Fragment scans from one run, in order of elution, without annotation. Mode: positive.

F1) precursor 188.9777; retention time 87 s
74.9480: 6 | 84.9668: 100 | 84.9951: 6 | 91.0597: 8 | 94.9974: 8 | 97.9751: 7 |
100.9974: 10 | 102.9749: 10 | 107.9963: 7 | 113.9698: 27 | 115.9866: 15 | 118.9527: 15 |
120.9852: 8 | 134.9465: 7 | 146.9829: 9 | 151.0296: 7 | 152.9550: 6 | 187.0047: 10

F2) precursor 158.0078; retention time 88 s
90.9539: 6 | 97.0070: 6 | 104.0026: 11 | 107.9546: 5 | 115.9746: 7 | 133.9861: 35 |
134.9824: 5 | 142.9904: 100 | 152.9588: 8

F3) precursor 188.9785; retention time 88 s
84.9672: 100 | 86.1026: 7 | 92.9459: 6 | 102.9764: 30 | 108.9557: 6 | 118.9456: 8 |
119.0100: 7 | 119.0646: 8 | 120.9840: 13 | 121.0731: 8 | 131.0192: 7 | 131.9824: 14 |
138.9958: 9 | 142.9875: 7 | 158.9778: 7 | 170.9668: 7 | 172.9566: 10 | 175.0156: 9

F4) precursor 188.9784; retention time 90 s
84.9678: 100 | 95.0170: 7 | 98.9766: 8 | 100.0892: 8 | 102.9773: 25 | 114.0465: 6 |
117.9877: 6 | 118.0702: 14 | 120.9851: 32 | 125.9685: 6 | 131.9811: 12 | 136.9630: 9 |
152.9613: 10 | 165.0533: 6 | 170.9694: 9 | 175.9704: 5 | 186.9410: 7 | 188.9789: 14

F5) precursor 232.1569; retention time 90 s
74.9600: 20 | 84.0888: 16 | 84.9665: 26 | 85.0365: 100 | 130.9614: 16 | 135.0134: 24 |
140.9288: 20 | 140.9893: 14 | 153.0444: 16 | 153.9624: 15 | 158.9321: 17 | 169.9363: 20 |
186.9417: 31 | 201.9281: 24 | 203.9399: 37 | 204.9492: 35 | 206.9459: 18 | 213.9245: 33

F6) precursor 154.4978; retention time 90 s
78.9925: 8 | 87.0051: 10 | 88.9637: 11 | 95.0559: 9 | 97.0143: 13 | 99.0112: 15 |
104.0035: 24 | 116.9374: 10 | 117.0225: 8 | 123.0221: 10 | 124.9801: 21 | 125.0035: 8 |
127.1303: 13 | 131.0100: 11 | 133.9839: 79 | 136.9394: 11 | 142.9902: 100 | 152.9575: 23

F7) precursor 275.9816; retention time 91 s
74.9811: 8 | 84.9683: 9 | 116.9346: 12 | 152.9584: 12 | 180.9672: 9 | 183.9144: 10 |
194.9531: 9 | 201.9455: 10 | 216.9455: 14 | 230.9196: 9 | 234.8997: 11 | 234.9533: 100 |
235.9504: 21 | 236.9499: 15 | 248.9427: 23 | 252.9657: 42 | 264.9113: 9 | 266.9541: 9

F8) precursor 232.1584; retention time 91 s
85.0360: 100 | 114.9783: 22 | 134.0059: 14 | 146.9039: 13 | 158.9357: 17 | 162.9544: 13 |
167.9205: 20 | 168.9266: 28 | 169.9400: 43 | 183.9176: 27 | 185.9262: 14 | 186.9387: 16 |
188.9737: 15 | 191.9417: 19 | 192.9940: 13 | 203.9391: 65 | 204.9469: 72 | 215.0333: 18

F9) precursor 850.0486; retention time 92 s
92.0376: 9 | 182.9774: 7 | 183.9579: 12 | 212.9181: 9 | 243.9418: 11 | 245.9452: 12 |
248.9165: 9 | 299.9418: 13 | 319.9382: 16 | 320.9337: 7 | 339.9352: 12 | 451.9536: 9 |
563.9748: 15 | 675.9775: 12 | 807.9147: 7 | 807.9977: 100 | 809.0038: 15 | 850.0579: 17

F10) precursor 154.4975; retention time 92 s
78.9905: 9 | 88.9642: 6 | 90.9557: 19 | 94.9992: 4 | 98.9891: 6 | 104.0051: 7 |
104.9983: 7 | 107.9599: 7 | 110.0741: 7 | 115.0155: 5 | 115.0568: 6 | 118.9301: 5 |
126.1211: 6 | 133.9858: 46 | 134.9467: 6 | 142.0040: 7 | 142.9903: 100 | 150.9825: 5

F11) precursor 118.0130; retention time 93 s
77.9467: 5 | 78.9917: 4 | 91.0619: 7 | 93.9633: 4 | 94.9962: 27 | 97.0020: 6 |
100.1166: 8 | 104.0027: 100 | 104.9808: 5 | 104.9995: 15 | 106.0065: 7 | 113.0067: 8 |
115.0117: 5

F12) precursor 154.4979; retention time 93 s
84.0857: 13 | 87.9506: 7 | 88.9623: 8 | 89.9462: 6 | 89.9975: 11 | 90.9538: 11 |
97.0012: 15 | 103.9997: 20 | 115.0152: 10 | 115.8614: 7 | 118.0404: 11 | 124.9760: 13 |
127.9719: 9 | 133.9848: 62 | 134.9464: 13 | 134.9887: 9 | 142.9898: 100 | 143.9908: 13

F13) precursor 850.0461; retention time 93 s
92.0380: 6 | 155.0027: 8 | 175.9912: 7 | 212.9227: 6 | 245.9410: 15 | 248.9239: 6 |
264.9369: 5 | 268.9292: 7 | 317.9442: 6 | 337.9401: 6 | 357.9579: 6 | 431.9536: 7 |
655.9700: 9 | 675.9852: 14 | 808.0010: 100 | 809.0049: 15 | 810.0046: 5 | 850.0561: 9

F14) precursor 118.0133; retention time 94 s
78.9949: 11 | 90.0566: 5 | 91.0624: 15 | 94.9980: 28 | 96.9849: 9 | 97.0015: 19 |
104.0026: 100 | 105.0055: 8 | 113.0074: 27 | 115.0183: 5 | 115.9475: 9

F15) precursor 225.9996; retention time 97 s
84.9688: 19 | 97.9781: 12 | 109.9651: 11 | 121.0937: 13 | 125.9692: 11 | 134.9460: 11 |
140.9850: 29 | 152.9598: 16 | 155.0828: 14 | 156.9784: 26 | 170.9559: 15 | 171.0373: 13 |
172.9689: 11 | 174.9890: 100 | 176.9851: 16 | 184.9707: 60 | 188.9769: 16 | 200.8840: 14

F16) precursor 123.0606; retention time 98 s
80.0566: 75 | 80.9909: 12 | 84.9663: 26 | 87.0266: 15 | 96.0519: 12 | 98.9979: 10 |
104.0031: 23 | 123.0619: 100

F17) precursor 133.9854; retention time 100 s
75.0500: 7 | 91.0597: 10 | 97.0128: 11 | 104.0046: 37 | 104.9161: 4 | 104.9663: 8 |
105.0050: 11 | 115.0028: 8 | 116.0095: 7 | 116.0332: 8 | 116.0636: 8 | 116.9223: 6 |
124.9817: 30 | 133.9855: 100

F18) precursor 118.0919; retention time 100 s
78.9930: 7 | 91.0625: 6 | 95.0045: 9 | 96.9948: 6 | 103.9683: 10 | 104.0019: 100 |
113.0063: 16 | 115.0098: 10 | 118.0928: 46

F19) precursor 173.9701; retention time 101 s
84.9668: 45 | 85.9702: 15 | 97.0028: 21 | 97.0183: 10 | 104.0007: 10 | 104.0154: 18 |
115.9725: 15 | 116.9314: 10 | 124.9809: 14 | 133.9858: 47 | 134.9825: 11 | 135.0026: 11 |
140.9665: 14 | 142.9887: 100 | 143.9886: 14 | 156.0420: 9 | 156.9665: 23 | 157.0253: 9

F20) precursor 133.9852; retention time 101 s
79.0035: 14 | 87.1059: 9 | 97.0066: 17 | 97.9680: 11 | 104.0081: 23 | 105.9525: 10 |
110.9581: 8 | 115.0094: 11 | 115.9743: 7 | 118.0707: 7 | 122.9871: 8 | 124.9831: 20 |
131.0018: 9 | 133.9866: 100

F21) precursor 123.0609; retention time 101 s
79.0594: 4 | 80.0568: 95 | 82.0331: 8 | 94.0756: 9 | 96.0498: 6 | 99.0007: 8 |
104.0026: 10 | 105.0725: 12 | 106.0339: 10 | 115.0123: 4 | 123.0617: 100

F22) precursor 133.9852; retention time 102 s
78.9925: 8 | 85.9942: 9 | 86.9975: 5 | 88.9590: 12 | 89.0006: 5 | 90.9792: 8 |
93.0576: 4 | 95.0029: 4 | 95.9995: 5 | 97.0158: 33 | 102.0293: 6 | 104.0020: 35 |
105.0761: 8 | 106.9718: 4 | 115.9772: 7 | 116.9420: 11 | 124.9801: 15 | 133.9851: 100

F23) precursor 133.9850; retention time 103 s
79.0055: 14 | 90.9108: 5 | 91.9854: 5 | 94.9490: 4 | 94.9978: 6 | 96.9977: 6 |
97.0140: 4 | 103.9985: 18 | 105.0045: 15 | 106.9699: 7 | 115.9726: 5 | 123.0199: 5 |
124.9763: 10 | 124.9991: 7 | 133.9841: 100

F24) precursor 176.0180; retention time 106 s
78.0552: 10 | 79.0051: 14 | 84.9674: 100 | 88.9596: 18 | 97.0144: 17 | 100.9532: 13 |
102.9757: 26 | 107.0020: 11 | 125.0099: 14 | 133.0367: 12 | 135.9544: 10 | 136.9616: 13 |
138.9530: 27 | 138.9935: 14 | 140.9631: 13 | 156.9655: 39 | 158.9694: 15 | 170.9663: 26

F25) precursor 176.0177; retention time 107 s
82.9769: 7 | 84.9675: 100 | 86.0035: 9 | 88.9595: 11 | 90.9535: 8 | 97.0012: 11 |
98.9803: 8 | 102.9764: 20 | 105.9630: 7 | 116.9376: 11 | 125.0157: 8 | 127.0146: 7 |
138.9734: 7 | 152.9601: 18 | 156.9668: 70 | 169.9728: 7 | 170.9703: 16 | 172.9982: 10

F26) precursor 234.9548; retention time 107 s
105.0643: 8 | 108.0739: 8 | 131.9806: 8 | 134.1009: 9 | 144.0842: 9 | 152.9615: 12 |
170.9626: 8 | 174.9864: 13 | 182.9548: 8 | 183.9172: 8 | 186.9423: 14 | 187.9394: 10 |
201.9244: 15 | 206.9508: 10 | 213.9293: 19 | 216.9419: 17 | 231.9458: 8 | 234.9562: 100

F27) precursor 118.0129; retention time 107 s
76.9884: 12 | 81.9866: 8 | 85.9920: 13 | 90.9538: 6 | 94.9932: 35 | 97.0010: 17 |
97.9983: 4 | 100.1181: 8 | 104.0018: 100 | 113.0069: 14

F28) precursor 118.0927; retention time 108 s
85.8806: 6 | 85.9866: 7 | 91.0607: 16 | 93.0707: 5 | 94.9784: 5 | 94.9980: 11 |
97.0018: 16 | 99.0004: 4 | 104.0025: 100 | 113.0080: 15 | 115.0150: 5 | 118.0930: 19

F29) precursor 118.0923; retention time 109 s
90.9528: 4 | 94.9952: 28 | 97.0024: 15 | 104.0027: 100 | 105.0018: 12 | 108.9683: 5 |
113.0063: 10 | 118.0917: 16

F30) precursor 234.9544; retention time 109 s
90.9572: 9 | 90.9809: 7 | 145.0243: 8 | 155.0121: 11 | 158.9938: 9 | 168.9283: 10 |
169.9389: 10 | 186.9398: 19 | 194.9490: 8 | 198.9272: 12 | 199.9410: 9 | 203.9440: 15 |
205.9498: 7 | 213.9268: 7 | 214.9384: 8 | 216.9218: 15 | 216.9475: 12 | 234.9534: 100

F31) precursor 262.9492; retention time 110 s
79.0271: 10 | 104.9695: 14 | 118.9766: 10 | 119.0947: 11 | 141.0180: 12 | 151.0499: 18 |
170.0756: 12 | 172.9553: 13 | 196.9825: 12 | 216.9758: 12 | 234.9558: 100 | 238.9167: 11 |
242.8791: 18 | 244.9348: 56 | 245.8985: 20 | 252.9622: 27 | 254.9672: 15 | 262.9512: 21

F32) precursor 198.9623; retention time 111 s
83.9390: 7 | 84.9678: 33 | 86.8810: 9 | 102.9763: 14 | 114.9770: 11 | 120.9875: 8 |
134.9482: 7 | 151.0196: 8 | 152.9577: 8 | 156.9705: 21 | 158.9725: 13 | 170.9668: 16 |
174.9809: 100 | 176.9827: 49 | 188.9789: 12 | 192.9938: 17 | 193.9891: 9 | 194.9880: 7

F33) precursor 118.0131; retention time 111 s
90.9508: 10 | 91.0594: 5 | 92.0615: 10 | 94.9975: 20 | 96.9998: 26 | 104.0016: 100 |
104.9971: 7 | 113.0072: 18

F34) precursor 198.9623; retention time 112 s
96.0204: 10 | 107.0427: 8 | 120.9857: 15 | 134.9478: 8 | 138.9475: 8 | 140.9628: 12 |
152.9523: 13 | 156.9690: 23 | 158.9724: 15 | 160.8735: 8 | 167.9955: 7 | 170.9655: 21 |
174.9769: 100 | 175.9795: 14 | 176.9869: 27 | 178.0478: 9 | 188.9832: 8 | 192.9963: 10

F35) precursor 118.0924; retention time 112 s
81.9844: 10 | 82.0598: 6 | 94.9973: 23 | 97.0019: 20 | 100.0371: 8 | 104.0023: 100 |
105.0006: 6 | 105.9961: 7 | 113.0072: 26 | 118.0946: 23

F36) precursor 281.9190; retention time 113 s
93.0435: 4 | 168.9311: 6 | 183.0031: 7 | 186.9389: 5 | 209.8820: 5 | 227.8894: 9 |
230.9304: 7 | 232.9437: 4 | 237.8822: 9 | 240.9364: 6 | 242.9428: 4 | 245.9050: 6 |
252.9713: 10 | 261.9032: 5 | 263.9096: 100 | 264.9085: 16 | 270.8554: 4 | 281.9149: 22

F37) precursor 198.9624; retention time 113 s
84.9671: 60 | 87.9998: 10 | 90.9546: 14 | 105.9431: 10 | 107.9584: 9 | 138.9666: 10 |
141.9928: 10 | 150.9888: 10 | 152.9553: 11 | 153.9585: 9 | 156.9744: 14 | 158.9724: 11 |
170.9731: 12 | 174.9499: 10 | 174.9753: 100 | 176.9886: 12 | 192.9913: 10 | 194.9935: 13

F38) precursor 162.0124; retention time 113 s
78.9920: 8 | 79.9931: 6 | 84.9662: 6 | 94.9999: 6 | 98.0024: 7 | 98.0180: 6 |
102.9773: 6 | 104.0036: 39 | 119.9770: 6 | 120.9891: 5 | 131.0079: 5 | 132.0498: 6 |
133.9859: 26 | 138.8360: 7 | 142.9909: 100 | 143.9878: 9 | 144.0486: 6 | 152.9575: 12

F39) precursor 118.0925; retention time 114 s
78.9918: 15 | 94.9994: 36 | 95.0441: 9 | 97.0013: 24 | 104.0021: 100 | 113.0085: 17 |
116.0147: 8 | 118.0934: 14

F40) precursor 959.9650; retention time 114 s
90.9235: 11 | 175.9876: 9 | 321.9300: 10 | 339.9389: 9 | 469.9332: 9 | 523.9660: 10 |
545.9530: 10 | 599.9579: 12 | 642.3738: 10 | 677.9775: 9 | 719.8627: 9 | 768.6569: 9 |
791.5868: 10 | 832.3922: 10 | 922.0098: 30 | 957.9391: 11 | 958.0040: 33 | 959.9695: 100

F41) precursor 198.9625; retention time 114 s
78.9808: 9 | 84.9650: 51 | 96.0984: 11 | 106.9990: 7 | 125.0118: 8 | 138.9304: 8 |
143.0057: 8 | 153.9612: 11 | 154.9512: 9 | 156.9719: 25 | 158.9746: 10 | 170.9661: 18 |
174.9787: 100 | 176.9879: 31 | 188.9797: 13 | 192.9904: 32 | 194.9977: 24 | 195.9146: 11

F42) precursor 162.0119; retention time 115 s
84.9649: 17 | 85.9927: 7 | 86.0119: 6 | 94.9957: 7 | 103.0089: 5 | 104.0038: 15 |
108.0032: 7 | 110.9797: 6 | 111.9666: 5 | 113.0082: 8 | 115.9740: 6 | 122.0661: 7 |
123.0129: 8 | 124.9807: 8 | 133.9839: 48 | 134.9729: 8 | 142.9905: 100 | 151.9811: 7

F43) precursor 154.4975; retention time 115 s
79.0041: 8 | 83.0650: 11 | 86.0099: 9 | 90.9521: 8 | 97.0032: 7 | 104.0040: 10 |
108.9625: 8 | 115.0407: 10 | 123.0126: 9 | 125.9711: 16 | 133.9840: 100 | 134.9418: 8 |
135.8976: 7 | 136.9327: 9 | 142.9912: 98 | 148.0256: 7 | 152.9586: 7 | 152.9955: 8

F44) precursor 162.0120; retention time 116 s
84.9596: 16 | 85.0174: 12 | 93.0237: 8 | 94.9987: 11 | 102.9793: 13 | 104.0030: 21 |
106.9686: 9 | 113.0068: 18 | 114.0057: 11 | 115.0133: 13 | 116.9753: 10 | 129.0700: 9 |
133.9858: 92 | 134.0641: 9 | 136.9594: 17 | 142.9894: 100 | 152.9575: 10 | 162.0148: 9

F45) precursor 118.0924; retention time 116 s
76.9893: 11 | 78.9925: 20 | 79.0234: 7 | 94.9289: 11 | 97.0015: 55 | 100.1184: 8 |
104.0022: 100 | 104.9999: 5 | 113.0033: 9 | 115.0150: 6 | 118.0909: 21

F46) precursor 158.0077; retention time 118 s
79.0042: 14 | 97.0140: 21 | 104.0023: 12 | 106.9965: 5 | 115.9791: 6 | 124.9795: 4 |
125.0090: 9 | 133.9861: 46 | 134.9470: 5 | 142.9898: 100 | 143.9871: 9 | 152.9571: 6

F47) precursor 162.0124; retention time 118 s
78.9933: 10 | 84.9675: 32 | 85.9938: 14 | 101.0890: 11 | 104.0026: 26 | 106.9680: 17 |
114.9758: 18 | 116.9491: 10 | 124.9821: 11 | 131.0660: 9 | 132.0125: 9 | 132.9992: 10 |
133.9833: 32 | 134.9896: 10 | 136.0099: 10 | 142.9888: 100 | 144.9874: 11 | 151.9897: 10

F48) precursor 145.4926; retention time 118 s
84.9652: 10 | 100.1181: 5 | 104.0033: 9 | 113.0008: 4 | 117.9743: 5 | 124.9788: 7 |
125.9804: 4 | 133.9855: 36 | 142.9887: 100

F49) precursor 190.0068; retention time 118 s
77.0108: 11 | 84.9672: 100 | 85.1081: 15 | 86.0131: 18 | 97.0046: 17 | 102.9748: 12 |
106.0041: 11 | 120.0885: 15 | 125.0002: 17 | 136.9443: 14 | 138.9821: 12 | 138.9961: 12 |
143.0824: 19 | 148.9658: 11 | 160.9442: 12 | 162.0162: 10 | 170.9702: 17 | 174.0255: 13

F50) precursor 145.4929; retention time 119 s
84.9678: 11 | 86.0133: 5 | 97.0026: 4 | 98.0020: 4 | 102.9790: 7 | 106.9699: 5 |
114.9794: 5 | 122.0176: 4 | 124.9793: 16 | 125.9397: 5 | 129.0455: 4 | 133.9855: 45 |
134.9487: 8 | 135.9471: 6 | 135.9771: 6 | 142.9894: 100 | 143.9878: 4

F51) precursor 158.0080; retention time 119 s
90.9559: 4 | 97.0002: 15 | 97.0135: 12 | 104.0008: 15 | 106.9695: 5 | 125.0083: 6 |
133.9855: 42 | 134.9839: 6 | 142.9894: 100 | 143.9888: 9 | 144.9855: 5

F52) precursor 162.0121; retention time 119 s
84.9668: 22 | 100.9464: 11 | 104.0014: 62 | 104.0223: 10 | 106.0720: 8 | 107.0153: 10 |
108.9622: 16 | 112.0145: 10 | 116.9756: 9 | 119.9485: 9 | 123.0119: 11 | 126.9756: 14 |
133.0136: 11 | 133.9388: 11 | 133.9861: 43 | 142.9531: 9 | 142.9893: 100 | 148.9646: 9

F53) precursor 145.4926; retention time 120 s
84.9667: 13 | 97.0023: 5 | 104.0046: 9 | 133.9854: 31 | 142.9905: 100 | 143.9876: 11

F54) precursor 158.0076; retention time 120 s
78.9941: 6 | 79.0037: 7 | 97.0171: 18 | 104.0011: 11 | 108.9630: 5 | 124.9806: 11 |
133.9854: 64 | 134.9451: 5 | 134.9844: 7 | 142.9902: 100 | 143.9866: 10 | 152.9597: 5

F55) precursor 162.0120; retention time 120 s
84.9664: 36 | 90.9536: 11 | 95.0045: 16 | 95.9735: 9 | 97.0165: 26 | 98.9799: 11 |
100.9396: 10 | 102.9609: 10 | 102.9786: 16 | 104.0018: 18 | 115.9735: 23 | 120.0569: 10 |
124.9676: 12 | 130.0225: 12 | 133.9856: 48 | 142.9908: 100 | 152.9522: 11 | 153.9521: 11

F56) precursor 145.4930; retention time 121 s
84.9669: 9 | 86.9635: 5 | 97.0023: 5 | 102.9763: 8 | 104.0024: 15 | 115.9764: 10 |
120.9840: 4 | 124.9790: 10 | 133.9863: 58 | 134.9472: 4 | 142.9901: 100 | 143.9916: 7

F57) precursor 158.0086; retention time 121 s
97.0145: 12 | 104.0023: 9 | 106.9683: 4 | 115.9775: 4 | 124.9803: 7 | 125.0078: 5 |
131.9771: 4 | 133.9863: 44 | 142.9901: 100 | 143.9913: 18 | 151.9955: 6

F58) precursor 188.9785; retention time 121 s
84.9670: 100 | 100.0367: 11 | 102.9741: 21 | 104.0046: 10 | 113.0309: 9 | 113.9677: 19 |
114.9715: 11 | 115.9864: 11 | 119.0732: 11 | 120.0882: 11 | 120.9906: 26 | 128.9665: 9 |
133.9932: 10 | 134.1496: 13 | 138.9955: 12 | 143.0794: 13 | 147.0651: 11 | 164.9483: 16

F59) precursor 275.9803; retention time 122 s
84.9666: 19 | 102.9758: 10 | 120.9874: 8 | 130.9364: 5 | 170.9682: 11 | 186.9409: 6 |
188.9763: 6 | 198.9319: 12 | 204.9458: 6 | 216.9484: 7 | 234.9156: 8 | 234.9550: 100 |
235.9589: 5 | 236.9493: 8 | 252.9673: 42 | 263.9084: 7 | 264.9331: 5 | 266.9535: 5

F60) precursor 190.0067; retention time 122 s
79.0261: 6 | 84.9676: 100 | 97.0236: 10 | 102.9779: 32 | 103.9789: 9 | 119.0072: 5 |
120.9852: 9 | 123.9606: 9 | 145.1124: 7 | 146.9801: 9 | 148.0813: 9 | 156.0232: 10 |
179.9841: 4 | 186.9308: 9

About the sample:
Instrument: impact
Run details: run type: pooled QC; method: aqueous extract, LC-MS positive
Project: Leishmania major ear infection Apr 2017
Tags: cutaneous leishmaniasis, ear
